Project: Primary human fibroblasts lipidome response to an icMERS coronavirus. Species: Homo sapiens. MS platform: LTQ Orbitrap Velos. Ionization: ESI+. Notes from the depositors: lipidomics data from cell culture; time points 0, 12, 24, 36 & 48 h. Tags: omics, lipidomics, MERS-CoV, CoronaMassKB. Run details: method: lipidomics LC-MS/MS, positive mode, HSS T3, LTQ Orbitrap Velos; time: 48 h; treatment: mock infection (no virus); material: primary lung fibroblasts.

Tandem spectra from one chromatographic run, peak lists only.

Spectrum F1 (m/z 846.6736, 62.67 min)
183.9627:13 661.6868:100 705.6224:5 723.4314:3 786.6005:4 787.6846:34 788.7322:11 803.6663:6 828.7593:3

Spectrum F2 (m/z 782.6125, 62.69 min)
184.0036:4 294.3159:3 364.3126:15 390.3392:9 391.4128:39 392.3326:100 393.3294:5 419.3803:7 420.4476:2 599.5807:12 601.7035:6 602.7083:2 641.6609:26 722.6963:6 723.5920:57 764.7201:15

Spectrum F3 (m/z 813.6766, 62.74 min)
184.0076:100 185.0553:10 628.6679:8 629.6212:9 630.7039:2 671.6894:2 672.7256:8 752.6017:9 753.6210:55 754.6331:18 794.8392:3 795.8209:12

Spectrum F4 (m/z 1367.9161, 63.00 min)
366.1776:15 410.4466:54 492.3533:9 660.8099:73 678.7750:27 746.8763:22 791.4952:24 793.3889:61 794.8750:8 799.6210:16 815.6713:20 820.8535:21 821.6123:100 837.7767:58 845.0215:7 858.7899:15 867.6184:39 907.0276:21 939.7493:13 966.0651:23 984.9456:46 1085.7400:23 1104.2263:25 1113.2806:34 1146.9976:62 1200.9823:19 1206.4279:12 1215.2499:25 1220.1456:18 1279.2861:49 1294.1970:10 1307.1630:39 1308.0824:48 1309.8701:32 1338.3438:22 1350.0592:36

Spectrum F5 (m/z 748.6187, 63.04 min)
183.9672:100 184.9453:24 185.9731:7 364.2377:10 385.2733:4 606.6693:3 607.6198:28 624.6802:6 730.7923:3

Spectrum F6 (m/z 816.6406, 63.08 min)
183.9842:100 184.9578:27 185.9702:10 631.6167:14 757.6038:19 773.6194:9 798.8984:7

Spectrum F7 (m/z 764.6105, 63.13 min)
184.0740:100 185.0776:25 186.0783:10 294.3162:14 640.5978:4 764.5995:14

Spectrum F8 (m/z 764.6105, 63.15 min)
184.0068:100 184.9948:30 186.0010:12 294.3352:12 579.6968:10 623.6520:6 639.7497:5 640.8347:12 666.7346:3 746.6994:3

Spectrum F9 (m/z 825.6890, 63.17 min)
184.0258:63 185.0087:4 642.6072:2 683.7375:7 684.7526:100 765.6817:2 766.6749:14 807.8107:13

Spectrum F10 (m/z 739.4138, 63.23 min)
340.0369:23 347.4016:31 365.3587:100 370.3967:3 615.6733:2 679.5849:2 720.5236:4 721.8829:12 722.5840:31

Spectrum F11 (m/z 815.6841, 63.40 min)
184.0017:100 184.9891:19 186.0277:5 797.7291:14

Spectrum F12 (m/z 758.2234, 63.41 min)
125.0003:3 147.0662:4 149.0454:31 167.0559:5 184.0740:100 207.0331:2 221.0852:21 225.0438:15 239.0958:8 267.0002:2 281.0520:41 285.0105:7 299.0628:41 326.9669:4 341.0189:29 344.9776:9 355.0713:23 359.0297:30 400.9862:2 415.0381:28 429.0901:8 475.0049:3

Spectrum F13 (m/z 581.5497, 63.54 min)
137.0775:2 239.2636:18 240.2309:9 250.2703:2 257.2816:5 267.2730:10 268.2934:8 313.3131:69 562.9362:7 563.6789:100

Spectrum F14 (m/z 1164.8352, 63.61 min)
286.2302:7 358.2278:8 386.1293:4 388.0860:12 445.2753:12 528.4272:4 630.9077:7 642.9369:3 660.9827:33 674.6580:8 678.9975:18 686.8646:8 713.8999:4 762.9026:11 768.7423:5 810.8422:9 842.0912:14 842.7830:8 852.7752:13 865.9490:10 877.0177:11 880.8109:26 884.8819:14 894.1014:7 901.2227:5 928.1158:3 965.8365:6 985.1746:6 1044.1273:9 1104.8353:11 1137.3904:17 1147.2432:100

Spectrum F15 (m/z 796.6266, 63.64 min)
184.0632:23 264.3132:47 265.2839:34 266.2675:3 603.7884:4 613.9022:2 614.8137:19 615.7798:100 616.7644:33 617.7920:14 618.7962:5 632.8503:6 633.7889:28 634.7766:8 655.7299:3 736.7601:6 737.7200:6

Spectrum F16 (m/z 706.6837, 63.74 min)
183.9940:100 184.9020:2 453.3555:3 565.6207:12 579.4484:13 580.4499:16 630.6989:76 648.6697:94 670.7622:3 671.6706:3 688.6830:17 689.7542:5

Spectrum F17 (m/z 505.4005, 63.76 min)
123.0430:5 125.0624:3 137.1530:12 151.0654:9 165.2006:6 177.1917:2 179.1265:7 193.2065:6 213.1816:3 262.1496:2 263.2939:3 265.2852:2 275.1818:4 281.2802:3 294.3386:2 321.3546:3 331.3877:4 361.4048:4 363.3464:6 375.2708:2 381.4714:3 395.1862:2 403.2808:5 407.4081:6 427.1269:3 445.3069:10 459.5229:4 463.4490:6 469.5301:13 470.3806:2 486.8002:12 487.5266:100 488.5166:23 489.2189:5 496.2020:5 496.8100:5

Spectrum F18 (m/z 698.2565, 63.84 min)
147.0662:8 149.0454:52 167.0559:10 207.0330:12 209.0122:4 221.0852:100 225.0438:71 227.0225:2 239.0957:40 281.0519:39 295.1039:36 299.0627:36 313.1152:4 355.0710:10 359.0302:2 369.1230:15

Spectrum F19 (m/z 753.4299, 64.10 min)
340.0124:22 361.3590:37 379.3660:100 392.3368:4 393.3225:3 628.6721:5 697.6638:3 734.9000:3 736.3031:29

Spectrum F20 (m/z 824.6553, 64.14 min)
183.9832:100 184.9988:4 641.6980:12 683.7834:17 764.6901:3 765.6390:53

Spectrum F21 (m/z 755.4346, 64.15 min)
95.0852:15 119.9891:13 146.8377:10 146.9823:100 164.0093:35 184.0757:20 342.0026:16 348.4044:11 351.8462:13 418.1523:13 442.2202:12 515.7908:12 549.4869:21 550.4894:14 571.4714:67 572.4738:56 695.4597:29 696.4657:24 711.5308:47 712.5215:15

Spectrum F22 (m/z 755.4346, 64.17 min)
184.1366:3 340.0764:15 341.0283:12 342.0430:17 361.4216:30 362.4290:22 363.4383:21 379.3936:100 380.4631:61 381.4391:70 392.4623:2 532.6705:3 571.5954:13 572.6141:8 591.9376:2 613.8291:2 614.7324:3 630.6221:4 631.6756:2 657.6877:3 695.5470:90 696.5925:49 698.6576:7 711.7755:25 712.7001:16 736.5989:15 737.7411:30 738.5187:53 746.7921:2

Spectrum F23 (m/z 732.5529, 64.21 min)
184.0661:100 341.3930:3 364.3162:13 369.3898:4 392.3607:16 393.4625:2 420.4117:15 591.6800:11 714.8597:8

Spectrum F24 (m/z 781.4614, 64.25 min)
184.0534:11 361.3976:3 386.3392:2 389.3884:23 390.2784:18 391.4527:2 392.3263:59 393.3339:23 412.3919:2 414.4152:3 420.2930:15 421.3233:6 442.4308:6 487.3492:2 597.5247:19 598.6193:6 600.7464:3 617.7237:5 618.7094:4 639.6541:14 640.7048:9 656.6687:4 657.7074:7 658.6892:4 720.8756:4 721.5383:92 722.6199:55 737.6140:100 738.6052:49 746.7447:2 762.7112:12 763.7534:19

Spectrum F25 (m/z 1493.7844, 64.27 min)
593.6182:19 706.6577:23 732.6901:10 734.6794:73 747.7259:100 749.0121:20 749.6712:20 758.7857:22 759.5519:17 760.6678:82 761.6851:59 762.7738:41 767.7316:24 773.5992:21 774.4858:54 776.9906:55 788.8765:81 789.9387:19 851.5699:26 862.6693:28 869.0802:33 895.5984:48 1024.2225:30 1101.9985:10 1239.4734:52 1289.8685:24 1342.2242:14 1391.3105:45 1434.3702:14 1435.2389:38 1438.0957:18 1462.1016:29 1463.6749:7 1476.1285:5 1477.4762:28

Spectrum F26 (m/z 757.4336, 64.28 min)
184.0031:23 339.9563:2 342.0315:9 343.1609:6 344.1697:2 363.4063:14 364.3965:6 380.4535:31 383.3221:7 390.3883:4 393.4267:4 551.6259:2 573.6360:4 574.6582:6 616.6833:3 634.5724:2 644.6566:2 660.7433:3 696.6936:11 697.5912:100 698.6871:32 699.7713:5 713.7018:2 714.6210:2 738.5968:14 739.8906:20 740.5673:13 748.6238:3

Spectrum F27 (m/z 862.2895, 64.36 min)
146.9821:43 184.0739:47 237.0799:51 311.0994:3 483.9471:12 638.6200:2 657.5801:14 678.6169:100 679.5446:23 679.6355:29 802.6113:25 803.5183:3 803.6315:7

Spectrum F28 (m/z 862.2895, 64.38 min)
184.1065:3 207.0321:2 237.0637:35 311.1951:5 355.1173:2 371.2197:2 459.3026:3 484.0677:3 678.7411:7 679.7227:19 801.9216:4 802.7857:88 803.7298:100 804.4454:3

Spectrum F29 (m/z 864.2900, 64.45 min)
184.0161:24 237.0851:6 238.0535:3 494.7881:2 608.3421:2 657.8747:2 679.7098:5 680.6804:14 681.6909:6 723.0425:2 723.8432:13 739.8536:3 782.8019:5 803.6855:13 804.7134:100 805.7061:28 846.9039:4

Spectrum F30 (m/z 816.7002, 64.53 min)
183.9662:100 184.9470:25 185.9564:10 631.7405:3 675.6356:3 757.5443:5 798.7523:23

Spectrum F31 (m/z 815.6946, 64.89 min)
184.0148:100 184.9981:13 185.9825:5 797.7474:20

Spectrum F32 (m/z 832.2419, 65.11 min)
147.0662:5 149.0453:32 167.0559:5 184.0740:16 207.0331:3 221.0851:43 225.0438:19 239.0957:17 267.0000:6 281.0519:39 285.0104:22 295.1030:2 299.0626:37 326.9661:4 341.0186:20 344.9777:8 355.0710:100 359.0294:21 400.9858:12 415.0380:23 418.9965:4 429.0899:6

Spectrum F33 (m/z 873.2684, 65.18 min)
183.9932:50 433.3886:3 490.5155:8 491.5813:5 492.5076:6 493.5675:5 504.5121:7 506.2886:10 563.6943:3 588.7986:3 599.6776:10 608.5543:3 617.6389:3 679.1642:3 687.8143:36 688.8358:29 689.8163:7 690.9228:8 731.8450:5 768.6628:3 774.7854:3 811.9757:4 812.8170:8 813.7646:100 814.7782:61 827.8130:6 829.8137:7 830.8604:3 837.0623:3 837.8937:3 838.9138:4 842.9676:3 854.9824:21 856.0228:11 856.9388:7 864.0095:3

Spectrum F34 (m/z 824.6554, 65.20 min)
183.9847:100 184.8582:3 264.2413:19 265.1987:13 266.2332:3 292.2610:6 293.2747:5 631.7771:2 641.6283:7 642.6994:11 643.7055:49 644.7214:31 645.7196:8 646.8293:6 661.7469:15 662.7182:10 683.6526:30 701.7446:3 764.6770:4 765.6359:36 781.6109:53 806.8702:3

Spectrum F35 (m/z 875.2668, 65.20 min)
104.1070:2 120.9662:7 124.9996:4 164.0088:11 184.0738:100 185.0771:4 637.3680:2 711.6252:5 712.6351:2 733.6124:21 734.6156:11 831.5881:2

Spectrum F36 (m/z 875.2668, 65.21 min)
184.0070:14 185.0275:5 490.4725:2 492.5423:6 506.4405:2 601.7303:5 637.5307:22 639.6047:13 688.7977:3 689.7655:10 690.8610:9 691.8220:3 692.6846:6 733.7300:85 734.8094:47 751.7961:7 752.7648:3 815.5664:27 816.7183:24 831.6646:100 832.6619:49 835.8384:4 836.7455:2 840.8741:2 843.8347:4 845.5320:3 856.8572:7 857.7838:10

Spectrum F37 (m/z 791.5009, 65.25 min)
125.0001:3 184.0738:100 185.0774:23 186.0780:11 322.0151:3

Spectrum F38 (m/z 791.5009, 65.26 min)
184.0263:100 185.0153:24 186.0455:9 321.9735:17 417.5005:39 435.5173:69 605.6704:5 606.7556:23 649.6981:3 650.6657:2 666.7662:4 667.7994:3 731.6399:4 772.8569:9 773.8714:6 774.6594:12

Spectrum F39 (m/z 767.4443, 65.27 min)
184.0055:6 340.0029:25 375.4232:45 393.4001:100 625.6756:5 626.6539:25 642.7975:4 669.6510:6 707.6125:24 708.6254:12 711.7167:3 723.8145:4 748.8712:5 749.7704:13 750.5291:24

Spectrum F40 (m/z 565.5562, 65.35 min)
113.0228:14 123.1188:7 125.0718:3 127.0696:12 137.0555:5 139.1242:3 141.0205:16 151.1095:4 155.0516:18 165.1379:5 169.0482:26 179.1314:4 183.0749:21 193.1875:3 197.0768:15 211.1651:11 221.1815:3 239.2251:16 253.2042:45 257.2305:10 281.3474:10 291.2765:44 297.2364:43 299.2506:4 307.9070:3 309.2521:100 327.4019:5 371.3814:7 505.6168:3 507.4880:4 529.5589:6 536.6397:13 537.6944:17 546.7506:5 547.5898:32 548.5884:11
